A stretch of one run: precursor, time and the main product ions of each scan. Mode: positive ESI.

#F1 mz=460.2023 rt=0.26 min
	72.0826: 14
	97.0291: 4
	118.0860: 100
	119.0903: 6
	127.0391: 9
	145.0495: 9
	182.0338: 5
	191.0401: 16
	200.0430: 19
	201.0080: 4
	209.0509: 8
	219.0177: 6
	261.0302: 7
	272.0632: 9
	279.0394: 6
	281.0695: 11
	399.0819: 5
	458.2301: 4

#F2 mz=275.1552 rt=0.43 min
	70.0670: 18
	84.0815: 13
	91.0550: 44
	107.0522: 5
	116.0711: 5
	117.0567: 5
	118.0637: 3
	119.0500: 28
	120.0528: 4
	129.1027: 50
	136.0747: 100
	137.0787: 8
	143.1182: 4
	147.0430: 5
	187.1074: 57

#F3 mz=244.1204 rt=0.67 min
	83.0608: 9
	86.0979: 5
	93.0452: 6
	95.0623: 4
	110.0714: 100
	111.0732: 5
	152.0833: 9
	166.0613: 6
	171.0763: 3
	178.1321: 19
	179.0925: 9
	179.1383: 4
	190.1340: 5
	197.1020: 4
	207.0873: 6
	223.1557: 6
	225.0976: 6
	234.1211: 7

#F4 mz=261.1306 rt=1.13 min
	84.0811: 7
	86.0984: 16
	129.1024: 8
	130.0858: 11
	131.0055: 4
	147.1123: 5
	149.0120: 8
	240.1693: 5
	261.1292: 100

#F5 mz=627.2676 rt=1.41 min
	120.0815: 12
	148.0613: 9
	165.1040: 10
	212.1011: 4
	249.1076: 11
	259.1074: 4
	276.1326: 13
	324.1169: 4
	351.1316: 4
	363.1580: 4
	369.1439: 5
	474.2017: 5
	479.0066: 4
	542.0135: 12
	560.0316: 6
	623.0342: 8
	624.0353: 100
	625.0391: 22

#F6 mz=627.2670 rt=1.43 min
	120.0811: 18
	148.0592: 10
	165.1026: 6
	185.0938: 5
	217.0832: 5
	239.1142: 6
	240.0974: 8
	249.1087: 12
	257.1239: 7
	258.1094: 9
	259.1022: 5
	276.1347: 15
	542.0063: 5
	560.0191: 6
	621.2466: 5
	623.0302: 8
	624.0344: 100
	625.0330: 21

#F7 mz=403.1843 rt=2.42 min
	84.0812: 4
	120.0808: 100
	121.0836: 13
	128.0703: 5
	129.1028: 6
	157.0602: 5
	179.1184: 4
	225.1243: 11
	255.1344: 4
	267.1512: 6
	340.1481: 5
	352.1473: 4

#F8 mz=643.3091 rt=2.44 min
	120.0811: 50
	121.0821: 5
	129.1036: 13
	130.0855: 7
	147.1122: 15
	244.1306: 4
	262.1381: 31
	267.1491: 41
	268.1521: 9
	295.1430: 16
	331.1627: 7
	349.1729: 68
	350.1716: 10
	496.2393: 20
	497.2006: 5
	497.2458: 6
	625.2962: 5
	643.3080: 100

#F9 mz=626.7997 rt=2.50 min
	84.0445: 10
	101.0700: 17
	175.1192: 30
	226.0845: 6
	241.0826: 15
	258.1080: 12
	337.1139: 7
	368.2280: 13
	369.1387: 15
	385.2560: 68
	386.2577: 12
	483.1831: 10
	513.3141: 17
	541.0064: 7
	611.2536: 6
	623.0345: 40
	624.0343: 100
	625.0346: 12

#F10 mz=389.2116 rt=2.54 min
	70.0668: 9
	84.0804: 7
	91.0537: 13
	119.0491: 12
	129.1025: 38
	136.0754: 100
	137.0773: 11
	147.0441: 10
	165.0539: 5
	167.0822: 6
	181.0984: 7
	195.0770: 8
	215.1374: 29
	226.1174: 9
	227.1124: 17
	240.1330: 5
	244.1344: 9
	254.1477: 9

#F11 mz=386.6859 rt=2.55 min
	91.0544: 10
	118.0653: 6
	119.0496: 17
	129.1022: 28
	136.0757: 100
	137.0802: 9
	138.0689: 6
	147.0446: 10
	167.0808: 8
	195.0770: 6
	199.1053: 6
	202.0857: 6
	215.1369: 21
	226.1174: 15
	227.1138: 23
	244.1401: 18
	254.1531: 10
	379.2128: 9

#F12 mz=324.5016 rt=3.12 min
	70.0671: 15
	86.0973: 12
	103.0546: 8
	110.0720: 100
	120.0815: 58
	130.0502: 10
	147.0776: 10
	162.1020: 9
	166.0621: 13
	166.0866: 9
	169.1342: 10
	185.1668: 10
	207.1248: 37
	217.1084: 12
	227.1044: 7
	235.1196: 54
	236.1238: 6
	244.1293: 13

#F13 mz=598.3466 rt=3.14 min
	141.0663: 19
	158.0929: 82
	175.1194: 11
	183.1501: 35
	186.0880: 100
	187.0911: 10
	199.1083: 8
	211.1449: 19
	226.1192: 20
	267.1465: 7
	268.1304: 14
	272.1369: 7
	285.1574: 49
	286.1597: 7
	312.1931: 18
	456.2711: 18
	456.7724: 13
	583.3217: 10

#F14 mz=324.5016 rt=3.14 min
	83.0615: 4
	86.0972: 4
	103.0542: 6
	110.0721: 100
	111.0744: 8
	120.0811: 52
	121.0844: 3
	162.1035: 10
	166.0623: 9
	166.0876: 9
	207.1249: 38
	208.1281: 4
	217.1095: 16
	218.1117: 3
	234.1356: 3
	235.1198: 45
	236.1222: 6
	290.1562: 5

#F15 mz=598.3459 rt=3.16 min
	141.0666: 14
	158.0929: 84
	159.0924: 10
	175.1205: 12
	183.1501: 43
	186.0879: 100
	187.0898: 9
	199.1081: 8
	211.1448: 21
	226.1182: 25
	267.1440: 6
	268.1306: 12
	272.1365: 9
	285.1581: 50
	286.1613: 7
	312.1945: 16
	456.2715: 24
	583.3232: 9

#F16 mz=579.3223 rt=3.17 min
	136.0760: 100
	137.0781: 10
	169.1331: 18
	175.1189: 9
	181.0977: 54
	197.1299: 12
	258.0776: 7
	258.1102: 8
	264.1346: 7
	275.1032: 13
	292.1307: 38
	293.1339: 7
	354.2146: 10
	369.2394: 7
	411.2373: 13
	421.1741: 11
	428.2647: 25
	541.3461: 19

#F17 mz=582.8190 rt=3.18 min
	136.0760: 100
	137.0793: 12
	169.1345: 19
	175.1190: 9
	181.0979: 38
	182.1013: 7
	197.1284: 9
	244.1306: 6
	264.1349: 6
	275.1023: 10
	292.1308: 23
	293.1347: 7
	354.2152: 11
	411.2377: 11
	428.2627: 18
	429.2665: 6
	541.3470: 12
	542.3505: 7

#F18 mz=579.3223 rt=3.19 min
	136.0762: 100
	155.0821: 8
	169.1346: 20
	175.1194: 9
	181.0979: 48
	197.1292: 12
	230.1134: 7
	258.1093: 9
	275.1035: 9
	292.1308: 32
	293.1323: 8
	354.2152: 10
	369.2383: 9
	411.2384: 14
	421.1739: 8
	428.2624: 23
	541.3479: 19
	542.3508: 6

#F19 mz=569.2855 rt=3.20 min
	70.0670: 21
	120.0806: 14
	136.0762: 99
	169.1342: 100
	175.1198: 32
	197.1292: 48
	217.1348: 19
	233.1292: 29
	245.1288: 19
	261.1248: 31
	326.1735: 25
	388.1839: 19
	405.2107: 13
	487.7524: 45
	488.2534: 30
	489.2391: 13
	552.2814: 14
	569.2862: 30

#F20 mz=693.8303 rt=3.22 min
	128.1073: 6
	129.1032: 5
	147.1131: 5
	171.0773: 6
	173.1289: 100
	174.1317: 10
	201.1242: 21
	216.0991: 4
	219.0804: 12
	247.0758: 6
	248.1616: 10
	300.1194: 7
	316.1517: 27
	317.1552: 4
	318.1318: 6
	376.1187: 8
	395.2310: 13
	494.2990: 6

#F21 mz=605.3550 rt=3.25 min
	86.0967: 17
	141.0669: 23
	158.0928: 96
	171.1148: 19
	183.1505: 45
	186.0885: 100
	187.0918: 13
	199.1095: 11
	211.1448: 26
	226.1190: 23
	268.1314: 10
	285.1569: 51
	286.1547: 18
	294.1789: 14
	300.1591: 18
	312.1922: 21
	463.2820: 13
	597.3430: 17

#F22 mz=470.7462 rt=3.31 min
	70.0672: 6
	119.0500: 5
	129.1009: 4
	136.0764: 100
	137.0800: 7
	165.0556: 17
	182.0831: 12
	183.1499: 35
	211.1453: 12
	235.1461: 22
	247.1096: 10
	263.1407: 9
	268.1682: 12
	292.1318: 5
	293.1140: 9
	295.0949: 6
	351.2043: 12
	369.2170: 5

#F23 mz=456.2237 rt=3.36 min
	70.0681: 15
	84.0838: 12
	104.0543: 11
	120.0822: 22
	129.1032: 100
	136.0766: 31
	140.0723: 12
	167.0824: 83
	185.0929: 81
	217.1344: 45
	218.1378: 12
	226.1565: 72
	227.1567: 12
	233.0955: 40
	245.1303: 16
	310.1773: 44
	407.2320: 49
	408.2380: 21

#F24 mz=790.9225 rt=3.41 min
	169.1335: 13
	175.1201: 11
	197.1302: 21
	226.1207: 60
	325.1887: 21
	339.2053: 21
	371.1938: 11
	438.2745: 16
	468.2500: 28
	469.2528: 11
	567.3199: 16
	581.3344: 15
	680.4021: 16
	741.3860: 35
	741.8896: 20
	742.3920: 15
	779.4737: 11
	790.9243: 100

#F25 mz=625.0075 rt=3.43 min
	129.1036: 2
	175.1204: 2
	226.1205: 4
	339.2053: 2
	393.9750: 3
	401.6932: 5
	455.9907: 2
	468.2499: 3
	475.9993: 2
	477.9934: 4
	540.0109: 12
	558.0217: 4
	591.2786: 2
	622.0349: 100
	623.0383: 17

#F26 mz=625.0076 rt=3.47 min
	393.9745: 2
	475.9985: 2
	477.9936: 4
	540.0101: 11
	558.0225: 4
	622.0349: 100
	623.0374: 17

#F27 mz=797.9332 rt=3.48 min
	136.0769: 5
	183.1507: 24
	211.1460: 19
	242.1517: 6
	249.1615: 13
	277.1572: 11
	292.1317: 26
	293.1167: 26
	310.1426: 42
	311.1463: 6
	339.2059: 45
	340.2085: 8
	374.2111: 8
	503.2575: 5
	520.2819: 100
	521.2847: 25
	522.2873: 5
	796.4330: 9

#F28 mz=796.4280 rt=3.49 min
	136.0760: 7
	183.1500: 29
	211.1448: 24
	242.1510: 6
	249.1604: 13
	277.1557: 13
	292.1302: 31
	293.1147: 30
	310.1408: 43
	311.1443: 7
	339.2040: 49
	340.2072: 10
	374.2084: 9
	503.2546: 5
	520.2793: 100
	521.2825: 30
	522.2840: 6
	796.4288: 8

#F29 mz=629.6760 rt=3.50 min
	86.0990: 28
	129.1015: 37
	136.0765: 33
	169.1341: 41
	212.1046: 66
	226.1189: 100
	266.1150: 35
	292.1694: 39
	299.1358: 32
	318.1766: 43
	339.2033: 60
	391.2371: 29
	408.6979: 93
	409.1993: 36
	468.2453: 62
	469.2522: 29
	581.3278: 31
	605.2847: 32

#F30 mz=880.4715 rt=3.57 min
	110.0706: 14
	155.0907: 11
	175.1168: 3
	249.0974: 7
	266.1229: 24
	267.1255: 4
	299.1686: 4
	305.1345: 3
	323.1452: 12
	408.2325: 13
	409.2340: 3
	436.2281: 28
	437.2304: 7
	662.8614: 3
	871.4819: 3
	871.9622: 3
	872.4689: 3
	880.4706: 100

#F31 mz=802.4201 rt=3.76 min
	200.1373: 22
	228.1329: 27
	244.0906: 32
	266.1229: 28
	358.1338: 22
	395.6935: 31
	408.2323: 23
	436.2272: 100
	437.2299: 24
	445.2267: 26
	471.2171: 22
	623.3110: 37
	623.8124: 28
	680.3331: 21
	736.8729: 45
	737.3747: 46
	737.8759: 20
	790.3785: 40

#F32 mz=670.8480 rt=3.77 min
	110.0711: 15
	136.0749: 22
	173.1268: 71
	201.1217: 100
	202.1246: 14
	217.1321: 23
	235.1417: 13
	245.1247: 13
	270.1177: 39
	300.1901: 49
	301.1929: 10
	337.2195: 15
	365.2154: 15
	502.2704: 14
	521.2557: 10
	537.2736: 11
	634.3263: 61
	635.3274: 27

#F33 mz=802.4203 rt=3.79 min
	200.1376: 20
	228.1319: 24
	244.0908: 36
	266.1222: 32
	323.1438: 18
	355.1594: 23
	358.1329: 21
	395.6932: 32
	408.2312: 25
	436.2270: 100
	437.2289: 23
	445.2270: 25
	471.2164: 18
	623.3101: 28
	623.8104: 22
	736.8737: 34
	737.3741: 36
	790.3784: 37

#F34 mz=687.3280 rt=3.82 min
	70.0655: 8
	167.0803: 10
	184.1063: 5
	185.0903: 6
	189.0860: 7
	212.1015: 19
	217.0795: 30
	229.1528: 100
	230.1555: 13
	288.1168: 10
	309.1421: 8
	314.1474: 5
	343.1955: 5
	440.2459: 17
	516.2062: 5
	534.2156: 24
	535.2191: 7
	647.2998: 9

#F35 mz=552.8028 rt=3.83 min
	70.0662: 10
	120.0791: 16
	133.0588: 11
	136.0751: 38
	155.0813: 28
	183.1469: 20
	213.0842: 19
	217.1324: 44
	227.1002: 12
	230.1123: 100
	231.1149: 10
	235.1411: 22
	245.1243: 18
	252.1324: 16
	263.1378: 11
	337.2214: 49
	338.2286: 9
	365.2132: 25

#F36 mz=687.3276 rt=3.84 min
	70.0665: 7
	167.0794: 11
	171.0745: 5
	184.1061: 7
	185.0909: 11
	189.0851: 9
	212.1015: 14
	217.0813: 22
	229.1525: 100
	230.1554: 10
	288.1150: 9
	309.1425: 10
	343.1931: 4
	440.2482: 12
	516.2055: 6
	534.2149: 24
	535.2170: 9
	605.2576: 4

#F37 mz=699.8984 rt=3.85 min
	86.0965: 19
	136.0741: 86
	169.1330: 15
	199.1790: 93
	200.1796: 15
	227.1742: 100
	229.1546: 29
	273.1060: 17
	279.1316: 53
	307.1249: 34
	369.2361: 24
	390.2324: 25
	411.2316: 16
	428.2589: 48
	436.1679: 29
	541.3478: 19
	586.8168: 13
	640.4074: 13

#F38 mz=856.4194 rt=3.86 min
	86.0962: 49
	187.1426: 69
	197.1268: 40
	215.1373: 100
	233.1470: 73
	284.1576: 63
	489.2315: 72
	624.2779: 55
	624.7785: 45
	633.2846: 49
	633.7854: 42
	731.3441: 82
	731.8447: 84
	732.3470: 43
	740.3486: 70
	740.8516: 72
	787.8854: 40
	847.9149: 41

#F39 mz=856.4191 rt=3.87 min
	86.0964: 65
	187.1426: 87
	215.1372: 100
	233.1470: 75
	261.1209: 44
	284.1585: 63
	316.1852: 36
	326.1684: 45
	489.2315: 82
	624.2794: 54
	624.7794: 48
	633.2829: 50
	731.3424: 77
	731.8440: 69
	732.3459: 39
	740.3499: 67
	740.8502: 55
	847.9150: 36

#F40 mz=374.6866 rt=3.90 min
	104.0531: 14
	118.0644: 12
	130.0638: 15
	130.0851: 24
	132.0798: 13
	141.0645: 9
	144.0798: 15
	146.0587: 58
	157.0951: 10
	159.0904: 44
	170.0581: 9
	175.1062: 26
	183.1477: 15
	185.0906: 40
	188.0696: 100
	189.0726: 12
	203.1018: 19
	205.0968: 9

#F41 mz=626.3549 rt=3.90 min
	136.0744: 13
	175.1188: 2
	183.1481: 10
	211.1434: 3
	249.1581: 11
	339.2001: 4
	456.9875: 3
	476.9935: 2
	477.9894: 3
	478.9888: 4
	488.2809: 7
	488.7838: 5
	540.0026: 3
	541.0064: 11
	559.0158: 3
	622.0225: 4
	623.0282: 100
	624.0311: 27

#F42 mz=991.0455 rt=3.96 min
	147.1109: 7
	185.0901: 10
	256.1268: 9
	273.1540: 7
	297.1535: 12
	315.2006: 92
	316.2029: 16
	384.1851: 47
	385.1879: 8
	414.2688: 7
	469.2741: 9
	497.2686: 38
	498.2709: 10
	610.3511: 19
	716.3896: 12
	738.4100: 13
	829.4722: 9
	991.0453: 100

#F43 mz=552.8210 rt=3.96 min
	86.0964: 20
	136.0746: 100
	137.0774: 10
	171.1115: 12
	175.1167: 21
	193.0955: 8
	221.0895: 7
	243.1332: 7
	249.1571: 13
	258.1050: 9
	271.1746: 9
	288.2002: 7
	334.1745: 21
	353.1796: 6
	371.1877: 14
	401.2873: 6
	529.3391: 21
	530.3507: 8

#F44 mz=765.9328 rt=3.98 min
	86.0967: 9
	120.0796: 30
	136.0745: 18
	233.1631: 74
	234.1658: 12
	249.1575: 13
	261.1576: 100
	262.1606: 18
	292.1268: 15
	374.2414: 34
	375.2447: 9
	421.1684: 9
	428.2582: 24
	541.3412: 12
	737.4623: 78
	738.4651: 31
	739.4673: 9
	765.9338: 17

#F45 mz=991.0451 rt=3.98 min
	157.0973: 8
	185.0904: 12
	256.1271: 9
	273.1534: 10
	297.1541: 14
	315.2007: 100
	316.2035: 16
	384.1853: 57
	385.1880: 12
	469.2734: 14
	497.2687: 48
	498.2707: 12
	582.3575: 8
	610.3514: 20
	716.3878: 12
	738.4086: 15
	829.4722: 9
	991.0447: 79

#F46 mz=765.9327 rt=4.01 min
	86.0968: 12
	120.0798: 36
	136.0740: 21
	230.1107: 10
	233.1628: 82
	234.1663: 12
	249.1578: 13
	261.1579: 100
	262.1600: 17
	292.1269: 17
	374.2418: 30
	411.2327: 9
	421.1696: 9
	428.2581: 24
	541.3433: 11
	737.4625: 70
	738.4648: 30
	765.9334: 14

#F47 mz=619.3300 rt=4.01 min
	120.0799: 71
	141.1007: 10
	169.0960: 14
	204.1330: 13
	217.1318: 32
	219.1474: 100
	220.1504: 16
	227.1008: 35
	245.1269: 19
	247.1421: 62
	248.1452: 11
	326.1687: 31
	351.2003: 23
	460.7438: 21
	461.2460: 12
	473.2364: 10
	496.2630: 13
	540.0022: 23

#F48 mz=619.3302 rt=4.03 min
	120.0798: 85
	141.1010: 10
	169.0957: 15
	199.1062: 12
	204.1324: 15
	217.1316: 34
	219.1475: 100
	220.1508: 15
	227.1008: 47
	245.1264: 22
	247.1419: 54
	248.1458: 10
	326.1690: 33
	351.1995: 27
	450.2682: 11
	460.7448: 15
	473.2360: 11
	540.0021: 23

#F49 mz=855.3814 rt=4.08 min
	136.0737: 30
	159.0903: 100
	160.0938: 11
	224.1001: 16
	226.1167: 22
	242.1111: 13
	276.1318: 15
	292.1274: 17
	313.1480: 29
	351.1322: 38
	368.1585: 35
	439.1955: 18
	499.2245: 12
	520.2728: 17
	521.2732: 11
	567.2561: 11
	680.3037: 40
	681.3018: 17

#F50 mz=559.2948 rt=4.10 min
	70.0668: 8
	86.0968: 15
	120.0804: 6
	136.0746: 100
	137.0768: 8
	183.1469: 16
	211.1422: 6
	219.1300: 5
	249.1573: 42
	250.1598: 6
	277.1538: 5
	292.1251: 7
	339.2009: 28
	340.2021: 6
	421.2238: 11
	421.7221: 6
	502.2575: 10
	503.2583: 8

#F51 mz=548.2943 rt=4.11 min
	70.0674: 7
	120.0800: 100
	121.0831: 15
	129.1017: 21
	136.0748: 15
	183.1493: 7
	186.1218: 15
	199.1071: 13
	217.1316: 25
	219.1475: 9
	227.1006: 26
	245.1269: 13
	267.1471: 31
	295.1424: 26
	326.1701: 10
	339.2016: 12
	394.2064: 8
	461.2681: 8

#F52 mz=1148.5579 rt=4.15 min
	167.0787: 4
	184.1044: 3
	212.1015: 28
	229.1525: 87
	230.1564: 10
	309.1494: 4
	343.1940: 8
	423.2247: 6
	440.2473: 100
	441.2507: 20
	497.2686: 4
	534.2169: 6
	553.3313: 3
	922.4655: 3
	947.4441: 4
	1086.5435: 6
	1087.5468: 4
	1139.5350: 4

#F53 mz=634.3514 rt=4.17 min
	86.0963: 9
	136.0744: 100
	137.0777: 9
	175.1175: 11
	193.0956: 6
	221.0905: 5
	249.1576: 49
	250.1607: 8
	258.1060: 4
	271.1747: 3
	277.1522: 17
	288.2015: 3
	334.1734: 18
	335.1763: 4
	371.1909: 5
	401.2839: 4
	469.2412: 4
	529.3420: 8

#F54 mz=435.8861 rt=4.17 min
	86.0961: 12
	91.0538: 8
	119.0482: 12
	136.0745: 100
	137.0767: 10
	175.1173: 12
	254.0983: 7
	263.1008: 15
	271.1740: 6
	288.1970: 6
	301.1157: 7
	311.1373: 8
	357.6589: 8
	375.1577: 16
	375.6659: 6
	389.1504: 5
	401.2866: 7
	435.8828: 8

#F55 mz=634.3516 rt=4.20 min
	86.0967: 8
	136.0744: 100
	137.0779: 10
	175.1175: 11
	193.0954: 6
	221.0903: 6
	243.1324: 3
	249.1577: 45
	250.1611: 8
	258.1057: 4
	271.1727: 3
	277.1528: 15
	288.2002: 4
	334.1737: 18
	335.1766: 3
	371.1906: 6
	401.2839: 3
	529.3418: 7

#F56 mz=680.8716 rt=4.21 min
	70.0660: 5
	110.0706: 7
	171.0750: 4
	183.1488: 5
	189.0856: 10
	217.0799: 15
	223.1530: 4
	229.1525: 100
	230.1548: 13
	251.1470: 6
	316.1472: 6
	343.1579: 4
	365.1915: 4
	445.1894: 4
	461.2828: 4
	494.2289: 4
	559.2304: 5
	672.3104: 5

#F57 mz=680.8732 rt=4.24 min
	110.0708: 8
	183.1485: 8
	189.0857: 5
	211.1419: 6
	217.0802: 16
	223.1550: 8
	229.1139: 5
	229.1528: 100
	230.1545: 16
	231.1631: 4
	251.1479: 8
	316.1463: 5
	341.1648: 4
	365.1927: 4
	390.6993: 8
	494.2289: 5
	559.2363: 8
	672.3141: 6

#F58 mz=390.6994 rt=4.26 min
	214.0844: 40
	223.0883: 32
	237.0939: 38
	253.1166: 54
	262.1225: 98
	271.1296: 61
	280.1320: 43
	284.1334: 21
	309.1578: 22
	318.1137: 20
	318.1630: 100
	318.6655: 41
	330.1100: 41
	341.1692: 68
	341.6689: 23
	353.2471: 25
	358.1051: 38
	390.7004: 57

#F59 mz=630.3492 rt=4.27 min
	70.0650: 4
	110.0703: 15
	183.1473: 3
	187.1061: 33
	188.1089: 4
	215.1019: 9
	223.1536: 4
	229.1527: 100
	230.1561: 14
	244.0903: 4
	251.1475: 6
	344.1426: 5
	365.1877: 4
	458.1844: 11
	461.2858: 3
	494.2293: 6
	571.2690: 8
	607.3115: 4

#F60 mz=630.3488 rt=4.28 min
	70.0664: 6
	110.0698: 14
	142.0850: 4
	187.1060: 38
	188.1097: 3
	215.1003: 13
	223.1536: 5
	229.1527: 100
	230.1562: 13
	244.0895: 5
	251.1482: 8
	344.1414: 9
	365.1897: 4
	458.1860: 12
	494.2340: 7
	543.2732: 4
	571.2668: 10
	607.3122: 4

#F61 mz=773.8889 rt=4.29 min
	120.0802: 49
	217.1324: 23
	227.0994: 25
	245.1284: 24
	267.1471: 77
	295.1421: 100
	296.1452: 18
	326.1683: 24
	344.1802: 18
	345.1569: 21
	351.2001: 20
	375.1654: 19
	394.2087: 43
	465.2466: 19
	473.2303: 18
	473.2744: 31
	676.3613: 23
	731.8679: 24

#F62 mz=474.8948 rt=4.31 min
	84.0805: 10
	120.0801: 100
	121.0837: 10
	129.1007: 8
	130.0852: 7
	204.1333: 8
	267.1473: 7
	300.1332: 5
	326.1443: 5
	360.1618: 12
	360.6635: 6
	399.6772: 19
	400.1766: 9
	408.6873: 6
	413.6758: 7
	422.6837: 9
	431.6915: 6
	473.2093: 46

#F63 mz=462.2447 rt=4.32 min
	70.0655: 9
	120.0797: 100
	121.0820: 12
	129.1020: 11
	199.1057: 27
	204.1329: 21
	217.1307: 17
	219.1485: 8
	227.1012: 31
	245.1278: 12
	247.1427: 8
	267.1469: 47
	268.1493: 18
	295.1414: 42
	296.1466: 11
	326.1665: 15
	351.2007: 16
	394.2114: 14

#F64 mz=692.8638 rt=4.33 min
	120.0799: 85
	204.1328: 10
	217.1319: 18
	227.1008: 30
	245.1264: 17
	267.1471: 100
	268.1508: 21
	295.1418: 95
	296.1450: 20
	326.1689: 32
	351.2002: 20
	394.2100: 27
	450.2686: 10
	460.7441: 10
	471.2205: 10
	473.2367: 9
	676.3621: 42
	677.3649: 17

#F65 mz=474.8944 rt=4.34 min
	84.0811: 8
	103.0545: 5
	120.0797: 100
	121.0833: 8
	129.1013: 6
	130.0853: 6
	204.1322: 5
	300.1372: 5
	326.1416: 5
	358.1594: 9
	360.1594: 10
	360.6671: 4
	399.6751: 16
	400.1761: 9
	413.6720: 6
	422.6847: 9
	423.1869: 6
	473.2095: 40

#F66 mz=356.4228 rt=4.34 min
	84.0803: 11
	103.0534: 14
	120.0793: 100
	121.0809: 8
	129.0985: 11
	130.0846: 11
	147.1127: 11
	186.1241: 6
	204.1296: 11
	246.1008: 5
	247.1024: 4
	300.1355: 6
	335.1556: 8
	351.1544: 4
	351.6578: 4

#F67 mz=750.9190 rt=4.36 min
	130.0488: 40
	147.0750: 100
	183.1474: 20
	187.1058: 25
	211.1413: 29
	215.0993: 18
	243.1311: 11
	260.1582: 69
	261.1590: 10
	324.2253: 15
	344.1419: 12
	458.1836: 17
	470.2938: 52
	564.8014: 29
	565.3044: 19
	571.2678: 16
	708.3280: 40
	709.3355: 11

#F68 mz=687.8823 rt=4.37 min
	120.0799: 100
	199.1060: 13
	199.1429: 10
	204.1343: 11
	215.1361: 16
	217.1311: 14
	227.1011: 40
	245.1280: 16
	267.1481: 92
	268.1517: 12
	295.1421: 83
	296.1467: 12
	326.1681: 31
	351.2009: 17
	394.2103: 13
	540.2576: 13
	570.2894: 10
	676.3610: 37

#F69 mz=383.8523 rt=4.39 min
	86.0961: 10
	91.0537: 20
	119.0479: 22
	120.0790: 5
	136.0742: 100
	137.0780: 8
	147.0421: 9
	294.1305: 8
	301.1171: 9
	316.1409: 5
	357.6576: 19
	358.1537: 15
	362.1370: 10
	363.1317: 6
	371.6550: 5
	372.1466: 5
	380.6603: 21
	381.1577: 8

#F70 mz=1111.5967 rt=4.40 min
	277.1524: 10
	334.1734: 30
	371.1902: 18
	373.2414: 8
	463.2156: 9
	469.2413: 16
	484.2737: 9
	497.2357: 16
	502.2837: 9
	582.3234: 9
	610.3191: 13
	704.3578: 12
	739.3616: 17
	867.4178: 26
	868.4221: 12
	980.5026: 31
	981.5051: 15
	1111.5966: 100

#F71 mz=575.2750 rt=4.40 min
	86.0965: 22
	136.0758: 46
	311.1414: 20
	375.1578: 52
	389.1593: 31
	397.6718: 30
	398.1673: 20
	439.1910: 63
	439.6862: 37
	440.1886: 20
	453.1891: 24
	453.6872: 22
	462.1922: 54
	462.6955: 27
	495.7318: 32
	518.7341: 98
	519.2345: 44
	575.2737: 100

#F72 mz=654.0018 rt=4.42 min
	86.0957: 7
	120.0787: 30
	121.0832: 8
	132.0758: 8
	136.0743: 100
	175.1192: 10
	199.1050: 9
	227.0993: 31
	243.1086: 17
	283.1416: 9
	305.1570: 9
	331.1815: 24
	331.6847: 7
	355.1208: 10
	372.1484: 9
	435.2686: 15
	564.3117: 11
	641.3284: 8

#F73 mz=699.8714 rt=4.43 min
	120.0798: 74
	217.1313: 16
	218.1473: 13
	219.1480: 9
	227.1003: 25
	245.1262: 15
	267.1467: 94
	268.1506: 19
	295.1420: 100
	296.1448: 21
	326.1685: 25
	365.2162: 18
	394.2094: 30
	395.2135: 8
	464.2833: 9
	467.7510: 10
	690.3785: 40
	691.3814: 17

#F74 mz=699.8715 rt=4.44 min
	120.0798: 85
	217.1324: 19
	218.1463: 17
	219.1479: 10
	227.1007: 32
	245.1263: 16
	247.1432: 9
	267.1470: 100
	268.1506: 22
	295.1416: 93
	296.1451: 21
	326.1691: 26
	365.2169: 19
	394.2096: 24
	464.2838: 10
	471.2212: 10
	690.3783: 37
	691.3807: 17

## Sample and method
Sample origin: Mus musculus
Acquired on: impact
Preparation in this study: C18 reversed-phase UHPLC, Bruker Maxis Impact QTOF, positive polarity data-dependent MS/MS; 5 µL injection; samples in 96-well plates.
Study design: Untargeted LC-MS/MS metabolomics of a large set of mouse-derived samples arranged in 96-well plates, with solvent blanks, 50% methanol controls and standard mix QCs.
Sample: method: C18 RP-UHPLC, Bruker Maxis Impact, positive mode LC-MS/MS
